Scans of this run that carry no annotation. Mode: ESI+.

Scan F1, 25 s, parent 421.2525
123.152	4
135.123	8
152.948	4
155.186	11
168.148	5
171.216	4
228.174	6
234.216	5
243.164	4
263.300	13
275.061	12
276.156	6
285.078	8
291.262	7
301.149	6
307.261	9
326.128	5
331.066	4
333.277	4
345.963	4
349.003	7
357.290	6
359.285	7
361.164	19
363.270	29
367.422	9
376.326	16
377.336	8
378.008	8
385.358	17
386.267	12
389.686	6
398.392	4
403.237	100
404.195	32
405.213	7

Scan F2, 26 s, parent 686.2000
149.044	56
151.040	9
167.055	12
221.084	53
222.083	16
223.079	20
225.042	34
226.040	13
227.038	18
239.094	34
281.049	17
283.047	7
285.009	23
287.006	15
299.060	18
300.062	9
301.058	13
340.956	5
341.016	53
342.017	30
342.905	5
343.014	56
346.089	5
355.069	65
356.068	31
357.067	63
359.027	88
360.027	48
361.025	100
402.979	13
420.995	7
429.088	19
430.086	20
431.085	51
477.000	11
656.796	6

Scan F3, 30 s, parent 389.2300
110.981	5
123.098	6
143.065	4
167.218	11
183.204	9
197.090	5
213.225	7
234.165	4
237.301	5
241.146	6
261.090	5
267.068	5
269.143	8
275.322	6
285.321	6
291.132	4
295.297	4
298.324	6
303.367	4
307.284	6
314.285	3
315.142	4
324.345	4
326.367	5
327.077	4
329.166	21
331.261	18
333.150	4
340.255	5
343.007	4
344.376	5
345.212	18
354.254	8
361.347	11
371.205	100
372.257	94

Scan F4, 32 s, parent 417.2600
99.132	5
123.003	14
151.034	5
156.899	6
167.060	6
197.136	13
240.974	10
251.885	7
255.221	5
265.121	5
267.104	7
271.155	8
273.131	5
279.164	6
283.100	6
287.100	5
289.210	5
289.924	5
312.986	7
315.069	5
320.225	12
325.194	5
329.201	5
339.113	9
354.261	14
355.128	7
357.011	41
359.131	23
371.953	14
373.104	31
375.381	6
381.237	15
382.126	12
399.099	100
400.159	45
401.123	15

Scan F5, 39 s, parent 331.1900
139.092	4
143.182	5
147.063	3
149.166	16
177.053	7
191.131	5
195.249	3
211.095	6
219.266	9
229.220	12
239.115	3
240.126	6
243.143	3
253.022	84
254.138	11
255.060	36
260.189	3
261.220	5
269.276	8
271.136	51
273.169	8
274.246	7
275.216	5
277.170	3
285.236	13
286.248	12
287.261	15
295.304	20
296.209	15
299.132	7
303.293	3
313.247	100
314.237	39
315.310	8
322.045	4
329.127	3

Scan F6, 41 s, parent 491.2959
115.011	7
252.271	7
264.143	8
272.328	11
287.344	8
301.304	8
303.361	8
305.295	15
322.770	7
328.344	7
345.260	7
359.322	10
379.366	11
382.978	9
393.159	10
403.129	23
404.311	7
414.371	7
415.383	7
419.255	10
427.433	7
429.176	23
431.239	42
432.119	15
433.131	34
443.300	8
447.153	12
448.215	11
449.081	7
455.344	13
456.164	17
457.417	9
460.298	8
463.478	8
473.258	100
474.279	51

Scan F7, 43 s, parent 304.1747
87.001	4
139.083	2
167.019	4
168.085	4
186.089	14
190.946	8
199.173	11
201.199	10
206.175	9
209.238	8
224.216	6
225.177	14
232.967	7
241.256	9
242.261	6
243.975	11
251.120	16
258.283	9
260.234	2
262.209	5
269.138	28
272.118	8
278.138	5
286.268	37
287.190	100

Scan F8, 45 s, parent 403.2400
165.132	4
211.028	11
217.089	6
248.115	4
255.167	8
261.036	4
271.147	13
285.250	4
296.996	5
308.267	6
311.182	5
317.094	6
321.097	5
326.180	4
328.275	4
329.227	14
330.860	10
339.316	4
340.995	4
343.157	18
344.215	6
345.286	8
346.205	10
357.249	7
358.171	13
359.085	7
360.226	9
361.348	7
368.373	12
371.258	4
375.061	11
385.193	100
386.238	40
387.245	7
388.354	4
395.201	8

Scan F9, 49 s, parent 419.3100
127.108	56
149.117	9
179.220	9
260.711	5
263.105	5
271.172	7
275.192	77
275.823	6
293.205	32
299.223	5
317.161	9
321.128	6
327.219	9
328.403	5
329.775	6
335.297	5
337.112	4
339.303	4
342.290	17
356.324	14
357.183	17
357.903	5
359.135	14
359.924	6
361.269	19
362.092	5
363.245	7
374.148	14
375.042	30
379.022	5
383.286	14
389.939	6
399.120	4
401.201	100
402.329	22
403.304	9

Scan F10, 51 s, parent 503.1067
219.110	3
221.114	22
265.182	5
281.031	100
285.183	7
295.277	3
299.074	6
318.660	7
331.236	5
341.165	26
359.210	3
369.134	3
373.210	3
383.257	4
401.244	6
404.898	4
406.082	4
414.218	6
415.039	41
428.212	3
439.458	4
440.210	4
441.286	4
442.905	17
444.228	5
445.209	7
457.388	4
458.748	8
465.901	3
467.163	5
468.002	7
471.363	3
484.395	7
485.202	27
486.193	15
494.921	4

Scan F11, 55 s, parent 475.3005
210.070	10
231.125	9
265.096	15
285.106	11
315.034	10
328.970	9
335.091	13
340.133	10
341.172	9
343.855	22
345.138	15
346.291	9
371.072	10
377.100	23
384.221	10
385.059	11
387.159	11
388.155	21
394.311	11
395.028	9
399.431	10
401.251	34
403.238	18
412.184	10
415.057	55
415.899	32
417.088	21
419.324	12
422.232	13
431.079	54
431.998	12
440.402	51
457.204	100
458.246	100
459.077	21
466.881	14

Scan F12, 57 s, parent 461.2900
195.219	7
196.974	8
211.065	16
255.162	19
269.224	24
279.100	6
285.212	7
287.106	13
307.150	12
315.225	9
327.250	11
328.109	7
341.114	9
344.150	7
348.978	9
359.117	7
367.220	14
375.389	6
385.210	6
387.329	12
398.218	10
399.175	7
401.154	32
403.104	24
405.279	7
407.494	9
408.259	7
417.102	18
417.918	13
421.154	6
426.205	14
429.216	8
435.380	6
443.221	100
444.258	53
451.861	14

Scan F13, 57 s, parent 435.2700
98.984	100
106.879	4
109.905	4
111.083	4
140.002	4
208.952	8
210.950	32
212.946	8
413.360	4

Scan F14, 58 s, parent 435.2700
96.967	8
109.089	10
139.138	4
151.045	6
179.136	4
183.194	5
193.144	6
208.852	5
211.075	12
213.037	15
237.144	5
245.181	4
255.284	7
261.290	6
271.307	5
282.186	4
307.295	6
321.044	33
322.943	100
324.004	22
324.938	31
345.048	10
347.335	15
359.330	4
361.373	6
363.149	7
372.083	6
373.127	11
375.124	26
389.395	12
391.094	19
399.364	22
400.293	8
417.212	94
418.228	25
423.740	13

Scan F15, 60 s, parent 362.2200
101.079	3
113.091	4
127.028	3
145.100	4
149.021	3
157.173	7
179.177	3
181.147	4
183.062	4
191.167	4
197.240	3
201.013	3
225.179	3
232.254	8
241.222	5
256.248	3
273.008	3
274.240	6
282.058	5
285.277	18
299.204	24
300.999	7
302.255	24
312.243	3
313.282	3
317.328	8
320.072	5
321.171	5
325.904	9
327.233	36
328.348	3
331.716	11
343.426	12
344.345	37
345.195	100
345.899	7

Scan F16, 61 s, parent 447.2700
85.122	4
99.101	4
141.182	20
289.177	18
303.275	3
307.101	6
312.222	2
316.024	5
317.248	2
327.325	3
332.358	2
349.094	2
353.358	2
358.034	2
384.353	6
387.065	9
402.812	7
411.226	5
412.368	3
429.124	28
430.139	21
431.106	100
432.271	2

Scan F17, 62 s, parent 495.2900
179.163	7
225.150	8
233.223	8
257.115	8
274.343	10
279.130	10
289.300	7
322.267	7
335.181	11
337.002	8
347.209	9
352.134	16
363.098	8
365.237	26
366.902	7
377.306	11
397.241	24
405.138	9
407.404	22
410.086	11
413.185	14
421.509	11
433.380	9
434.403	10
435.198	42
436.134	18
437.293	39
438.222	8
439.306	53
440.373	7
441.039	8
451.168	8
451.833	9
459.394	33
477.089	100
478.135	18

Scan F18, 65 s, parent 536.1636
147.065	4
149.044	54
167.055	14
221.083	10
223.063	10
225.042	3
239.094	6
281.050	66
299.061	100
326.964	6
341.016	10
344.975	21
355.069	3
359.027	16
415.035	48
503.106	3

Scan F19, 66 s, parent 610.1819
149.044	16
167.055	4
221.084	28
225.042	3
239.094	15
266.998	5
281.050	14
285.009	27
299.061	22
344.975	5
355.069	100
400.983	11
415.035	11
418.994	7
489.055	2

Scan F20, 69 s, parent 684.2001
149.044	28
167.055	7
207.030	3
221.083	35
223.062	8
225.042	30
239.094	20
266.997	4
281.050	11
285.008	18
295.103	2
299.061	16
341.016	63
355.068	62
359.027	100
400.984	9
415.037	4
418.993	7
429.087	38
475.001	7
489.055	3

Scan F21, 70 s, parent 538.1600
147.065	8
149.044	100
150.043	14
151.041	30
167.055	22
168.055	4
169.051	8
221.084	14
222.083	4
223.064	11
224.063	4
225.046	8
225.051	8
227.038	5
239.094	7
240.096	3
241.091	4
281.050	56
282.051	22
283.047	65
299.061	85
300.061	40
301.058	95
326.961	4
327.964	3
328.962	13
341.017	4
343.014	12
344.975	19
345.974	12
346.973	43
359.026	7
361.025	20
415.034	3
416.033	4
417.033	35

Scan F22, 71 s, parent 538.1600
281.053	7
282.108	4
283.055	15
505.092	39
520.095	6
521.152	100
521.995	3

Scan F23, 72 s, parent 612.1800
149.044	25
150.043	2
151.041	6
167.055	5
221.083	27
222.083	8
223.080	12
239.094	16
240.094	6
241.091	8
266.998	5
268.994	2
281.050	12
282.051	5
283.047	10
285.008	25
286.009	10
287.006	17
299.061	17
300.062	7
301.058	13
346.972	4
355.069	62
356.069	39
357.066	100
375.076	2
400.984	4
401.981	3
402.981	13
415.034	3
416.037	4
417.033	12
418.990	2
420.991	10
491.051	3

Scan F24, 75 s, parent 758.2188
147.065	4
149.044	65
153.099	2
167.055	17
207.032	3
209.011	4
221.083	40
223.062	3
225.042	33
227.193	2
239.094	24
281.050	60
285.008	16
299.060	100
326.965	4
341.016	40
344.169	2
344.976	16
355.068	45
359.027	74
400.985	3
415.035	54
418.992	3
429.087	21
475.000	6
620.282	2

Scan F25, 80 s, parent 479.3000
137.068	4
191.126	7
221.216	4
241.146	5
295.214	6
306.169	5
309.297	7
348.229	4
363.187	4
365.149	5
373.100	5
381.013	5
385.276	7
391.169	8
392.016	5
398.059	4
398.906	4
401.434	5
405.197	4
407.235	6
417.061	6
418.881	44
420.104	9
421.392	28
422.269	6
434.162	17
435.299	18
436.175	5
437.115	5
443.139	9
447.387	5
449.062	8
461.259	100
462.207	46
468.260	6
470.269	8

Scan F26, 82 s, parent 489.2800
197.033	7
267.004	19
296.004	8
303.147	8
305.093	7
327.168	64
328.210	100
329.052	14
345.179	9
357.049	9
357.908	10
359.227	10
366.181	8
369.253	7
371.342	6
382.970	8
391.260	6
400.991	18
403.082	7
408.127	9
413.208	8
415.155	9
425.433	9
427.192	9
429.073	34
430.084	33
431.137	23
433.293	9
436.283	6
438.378	7
444.271	25
445.107	19
454.258	15
455.447	13
471.165	82
472.102	47

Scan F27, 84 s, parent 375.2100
108.935	2
111.091	4
151.121	8
157.103	3
169.202	8
181.057	3
202.183	3
203.050	3
215.020	6
231.101	5
235.192	4
245.183	3
247.178	2
257.006	4
262.868	3
265.195	6
282.169	4
283.288	8
284.165	6
287.332	7
299.255	2
302.273	3
312.108	12
313.092	14
315.183	22
316.112	3
317.056	10
321.175	11
327.195	3
329.225	8
331.090	22
332.097	4
339.348	10
357.244	100
358.230	64
359.202	11

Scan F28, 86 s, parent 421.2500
109.134	4
155.008	4
163.046	7
165.194	6
230.183	3
231.229	3
244.009	3
277.164	7
283.157	4
285.195	3
289.204	3
291.246	7
303.186	4
307.033	6
319.223	3
328.407	4
343.345	5
349.348	3
357.074	4
358.162	5
358.965	11
361.014	28
361.998	7
363.268	33
367.204	5
375.287	15
376.233	7
376.899	9
385.203	12
386.246	5
403.203	100
404.091	41
406.465	5
408.945	4
412.334	6
421.246	24

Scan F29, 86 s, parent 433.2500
98.984	100
208.952	12
210.949	18
320.915	2

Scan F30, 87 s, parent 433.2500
85.059	2
162.860	4
208.961	8
210.992	20
271.194	3
289.231	6
293.257	3
303.310	2
307.087	5
317.165	2
318.998	5
319.978	2
320.958	100
322.278	6
322.968	73
323.999	5
333.251	6
335.041	3
341.065	3
343.368	7
344.167	4
345.177	11
345.925	2
349.333	3
351.326	5
353.082	3
357.101	4
361.291	3
369.340	3
373.309	9
375.378	3
387.232	3
397.279	3
401.464	3
415.332	39
416.348	43

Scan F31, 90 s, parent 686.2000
147.064	5
149.045	48
151.041	9
167.055	13
220.154	6
221.084	59
222.084	13
223.074	10
225.043	49
226.044	8
227.038	15
239.094	28
241.090	8
281.050	17
283.047	7
285.009	28
286.009	9
287.006	17
299.061	20
300.059	9
301.062	10
341.016	52
342.017	24
343.014	55
355.069	56
356.069	27
357.066	66
359.027	80
360.027	46
361.025	100
402.980	12
420.985	7
429.088	19
430.088	16
431.086	53
476.996	9

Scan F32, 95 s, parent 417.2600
123.156	4
169.213	4
200.976	4
209.126	5
225.080	3
239.966	5
254.030	3
267.247	4
270.257	3
272.083	4
287.232	8
291.171	5
304.044	5
305.254	6
313.044	4
327.206	6
329.250	10
337.234	5
343.340	6
345.189	11
354.265	4
355.189	8
357.177	31
357.969	5
359.181	8
372.855	32
374.101	8
376.050	7
376.990	7
380.210	3
381.266	16
382.330	10
387.253	4
399.173	100
400.260	45
401.166	5

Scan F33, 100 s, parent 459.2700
211.085	7
235.248	5
269.227	13
277.116	6
311.158	5
313.026	5
317.158	7
324.032	6
325.194	7
327.217	8
329.121	10
339.217	24
340.014	8
361.042	7
371.013	5
374.905	6
377.854	5
385.309	17
387.198	7
396.260	7
397.008	6
399.089	14
400.058	18
401.017	10
402.074	6
403.141	100
415.194	14
423.089	13
423.934	8
429.122	6
430.184	10
441.199	69
442.190	88
444.049	6
448.408	6
450.275	5

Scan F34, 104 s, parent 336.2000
83.056	4
86.106	6
101.113	11
115.094	4
121.932	4
123.099	27
125.041	10
137.051	11
138.016	10
164.167	6
171.113	14
175.194	6
176.150	5
179.121	5
181.230	7
182.013	6
185.076	11
201.105	7
202.158	5
218.135	5
231.084	12
237.250	5
248.155	5
261.228	7
273.204	22
276.098	13
278.287	9
291.153	5
293.708	6
294.878	4
300.272	12
301.232	17
308.232	6
314.248	4
318.236	69
319.223	100

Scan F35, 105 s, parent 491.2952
137.168	7
157.007	5
169.019	8
173.032	6
213.046	8
315.026	6
322.281	9
329.285	9
344.220	8
356.850	5
361.330	16
363.795	9
373.013	5
383.316	7
385.066	6
387.993	6
389.163	6
392.949	10
399.979	11
401.107	15
403.261	11
404.135	6
413.223	8
415.441	8
428.194	18
429.258	10
430.812	39
432.047	29
433.142	15
446.833	12
455.512	16
456.242	12
460.456	11
472.209	9
473.252	100
474.198	41

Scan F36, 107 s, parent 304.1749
97.103	2
99.092	5
101.136	4
109.136	4
111.103	5
169.070	6
194.167	4
210.953	7
227.172	11
241.195	3
243.220	4
244.191	3
246.204	2
258.249	4
259.140	2
260.113	3
261.063	6
268.284	8
269.204	2
287.215	100

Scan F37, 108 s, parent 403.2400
123.092	7
197.089	5
211.150	16
213.095	4
240.114	5
256.222	4
267.283	5
271.164	8
291.072	5
299.203	9
301.255	11
305.198	8
311.112	6
315.296	6
316.106	4
319.229	5
325.371	4
326.210	13
327.137	6
328.229	7
329.310	26
340.229	10
343.266	34
344.147	9
345.218	25
346.124	9
347.268	11
358.992	9
361.813	12
363.354	5
367.377	9
368.263	26
369.158	5
375.147	7
385.225	100
386.241	27

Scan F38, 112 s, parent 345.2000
101.106	9
137.037	11
165.101	6
177.035	4
184.064	7
185.208	9
191.117	7
193.244	17
199.016	6
213.157	18
218.081	7
225.279	14
229.275	19
230.177	11
241.136	7
245.172	9
253.098	11
255.142	8
257.245	18
259.962	11
261.232	9
271.208	41
281.241	6
282.261	7
285.157	23
286.092	9
287.145	9
297.353	5
299.137	18
300.186	9
301.237	28
302.957	13
304.298	5
313.204	5
327.307	100
328.279	64

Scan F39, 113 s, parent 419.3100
127.158	67
149.004	11
151.029	8
152.095	8
156.103	9
201.182	8
231.247	21
247.189	9
257.200	22
261.142	14
275.207	100
280.230	15
289.306	11
293.218	54
299.046	11
306.122	8
317.131	9
319.131	11
319.959	9
327.223	15
330.292	11
331.176	28
345.254	34
356.149	15
359.225	40
359.957	30
361.228	26
362.196	10
363.058	11
373.262	19
374.219	14
375.146	30
377.429	9
384.314	13
401.128	91
402.267	85

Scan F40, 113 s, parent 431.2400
98.984	100
149.044	4
208.952	45
210.949	20
318.919	3
320.918	7
341.017	3
343.014	8
359.027	5
360.029	3
361.025	18
413.076	9

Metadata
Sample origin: Homo sapiens
MS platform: LTQ Orbitrap Velos
Method: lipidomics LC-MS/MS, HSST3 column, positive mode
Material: primary lung fibroblasts
Time: 36 h
Treatment: mock infection (control)
Title: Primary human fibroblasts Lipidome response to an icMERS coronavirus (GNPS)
